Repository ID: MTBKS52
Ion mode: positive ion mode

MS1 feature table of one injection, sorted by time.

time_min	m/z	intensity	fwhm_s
17.46	359.258	9.1e0	4
17.47	631.590	2.9e1	3
17.48	690.685	4.1e1	4
17.48	563.538	3.3e1	10
17.48	567.581	3.0e1	3
17.48	659.632	2.9e1	5
17.48	685.641	1.8e1	7
17.48	504.481	1.3e1	4
17.49	601.540	3.5e1	4
17.49	535.512	3.1e1	4
17.49	541.569	1.9e1	5
17.49	466.458	1.4e1	3
17.49	111.023	1.1e1	10
17.50	627.587	3.0e1	6
17.50	559.502	2.4e1	4
17.50	229.150	1.8e1	4
17.50	482.476	1.7e1	4
17.50	393.308	1.5e1	4
17.50	519.455	1.4e1	3
17.50	609.615	4.4e1	5
17.50	623.624	4.2e1	6
17.50	548.524	4.1e1	13
17.50	672.645	3.7e1	5
17.50	542.574	2.1e1	4
17.51	674.666	4.3e1	16
17.51	591.571	3.7e1	6
17.51	553.559	3.4e1	12
17.51	600.563	2.9e1	4
17.51	560.534	2.8e1	8
17.51	561.516	2.6e1	5
17.51	525.517	2.1e1	6
17.51	629.598	2.0e1	3
17.51	392.303	6.1e0	5
17.52	633.629	3.5e1	4
17.52	619.609	3.3e1	5
17.52	649.660	2.9e1	7
17.52	668.610	2.0e1	4
17.53	560.521	3.4e1	16
17.53	647.631	3.2e1	14
17.53	734.726	2.1e1	4
17.53	695.654	1.6e1	4
17.53	611.531	1.2e1	5
17.53	804.780	7.1e0	5
17.55	538.544	4.3e1	5
17.55	680.704	3.9e1	7
17.55	621.623	3.6e1	5
17.55	589.560	3.1e1	4
17.55	521.495	2.0e1	4
17.55	671.632	1.8e1	3
17.55	679.708	1.8e1	11
17.55	493.456	1.4e1	5
17.55	715.652	1.3e1	4
17.56	579.576	4.0e1	6
17.56	565.553	3.5e1	14
17.56	559.494	2.5e1	2
17.56	525.528	2.2e1	5
17.56	652.678	4.4e1	6
17.56	581.596	3.6e1	5
17.56	714.675	2.6e1	4
17.56	667.686	2.1e1	5
17.56	498.517	2.1e1	8
17.56	748.742	1.6e1	4
17.57	603.572	4.2e1	15
17.57	526.551	3.2e1	4
17.57	257.147	9.1e0	4
17.58	602.577	3.6e1	6
17.58	605.584	3.4e1	4
17.58	201.239	2.4e1	4
17.58	561.525	2.4e1	3
17.58	339.357	1.5e1	6
17.59	601.540	2.9e1	5
17.59	728.711	2.1e1	4
17.59	731.720	1.4e1	5
17.60	413.285	4.4e1	10
17.60	577.554	3.1e1	5
17.60	145.991	2.5e1	9
17.60	215.133	1.6e1	3
17.60	124.091	1.2e1	10
17.61	611.641	2.3e1	4
17.61	359.250	1.6e1	6
17.61	551.535	3.3e1	7
17.61	147.989	1.6e1	9
17.61	462.868	1.4e1	3
17.61	752.737	1.3e1	4
17.63	581.586	4.2e1	4
17.63	129.996	2.8e1	10
17.63	553.573	2.6e1	5
17.63	742.727	1.8e1	5
17.64	607.603	3.8e1	3
17.64	673.894	3.0e1	4
17.64	443.356	2.0e1	4
17.64	766.754	2.0e1	3
17.64	102.094	1.4e1	7
17.65	600.539	2.4e1	5
17.65	666.835	2.3e1	7
17.66	644.610	4.3e1	8
17.66	586.539	2.0e1	5
17.67	838.864	3.9e1	4
17.67	672.634	3.6e1	5
17.67	802.796	3.4e1	6
17.67	524.531	3.1e1	7
17.67	809.872	2.4e1	4
17.67	518.467	1.6e1	8
17.67	581.598	3.6e1	5
17.67	702.674	2.9e1	5
17.67	508.492	2.3e1	5
17.67	1042.837	1.5e1	5
17.67	478.458	1.4e1	4
17.67	750.566	1.2e1	4
17.68	602.571	4.4e1	5
17.68	595.609	3.9e1	10
17.68	521.483	2.3e1	4
17.68	242.933	2.0e1	5
17.68	729.650	1.6e1	11
17.68	197.986	1.4e1	5
17.69	560.528	3.2e1	8
17.69	561.527	3.1e1	3
17.69	655.605	2.8e1	4
17.69	673.653	2.7e1	10
17.69	573.516	2.6e1	5
17.69	523.501	2.4e1	9
17.69	484.510	2.0e1	3
17.70	645.607	3.4e1	3
17.70	702.702	3.3e1	4
17.70	577.557	3.2e1	4
17.70	670.617	3.1e1	8
17.70	665.679	2.7e1	6
17.71	635.632	4.0e1	2
17.71	574.534	3.9e1	12
17.71	700.678	3.2e1	6
17.71	553.563	3.1e1	8
17.71	615.558	3.0e1	5
17.71	689.683	2.6e1	4
17.71	545.479	2.3e1	3
17.71	494.466	2.2e1	8
17.72	591.572	4.3e1	7
17.72	575.535	3.7e1	6
17.72	534.515	3.2e1	15
17.72	331.220	1.2e1	3
17.72	481.448	1.2e1	3
17.72	642.605	3.2e1	9
17.72	634.884	2.9e1	5
17.72	583.614	2.6e1	4
17.72	741.722	1.1e1	3
17.73	536.519	4.4e1	4
17.73	600.559	3.2e1	8
17.73	556.593	2.5e1	6
17.73	514.544	2.1e1	5
17.73	902.720	1.4e1	4
17.73	555.464	1.4e1	5
17.74	522.510	4.0e1	3
17.74	668.644	3.2e1	4
17.74	521.491	2.2e1	4
17.74	413.285	2.1e1	6
17.75	576.559	4.4e1	5
17.75	617.580	4.3e1	9
17.75	613.560	3.4e1	5
17.75	693.696	2.8e1	4
17.75	641.591	2.5e1	5
17.75	530.471	1.7e1	5
17.75	490.439	1.4e1	4
17.75	124.095	1.1e1	4
17.76	524.520	3.7e1	7
17.76	702.880	3.3e1	3
17.76	547.496	2.9e1	3
17.76	728.726	2.6e1	5
17.76	507.467	2.0e1	3
17.76	705.851	1.6e1	5
17.77	537.528	3.5e1	5
17.77	643.594	3.0e1	3
17.77	549.523	2.9e1	4
17.77	656.624	2.8e1	7
17.77	543.475	1.2e1	3
17.77	595.587	4.3e1	4
17.77	631.594	4.1e1	6
17.77	526.543	4.0e1	12
17.78	562.540	4.2e1	11
17.79	523.504	2.4e1	3
17.81	677.670	3.7e1	4
17.82	156.999	3.6e1	4
17.83	434.723	2.7e1	6
17.85	275.899	4.4e1	3
17.85	110.967	1.3e1	3
17.85	129.955	1.2e1	4
17.86	179.001	2.3e1	3
17.87	520.731	2.3e1	3
17.87	391.797	2.1e1	5
17.87	117.937	1.1e1	5
17.88	253.919	4.0e1	5
17.88	313.820	3.7e1	3
17.88	370.848	3.2e1	3
17.88	158.009	2.0e1	11
17.88	212.890	1.1e1	3
17.88	139.471	1.4e1	3
17.88	202.023	1.2e1	4
17.89	358.817	3.7e1	2
17.89	166.988	1.5e1	5
17.89	298.906	1.1e1	4
17.90	271.901	3.0e1	7
17.90	133.938	2.9e1	6
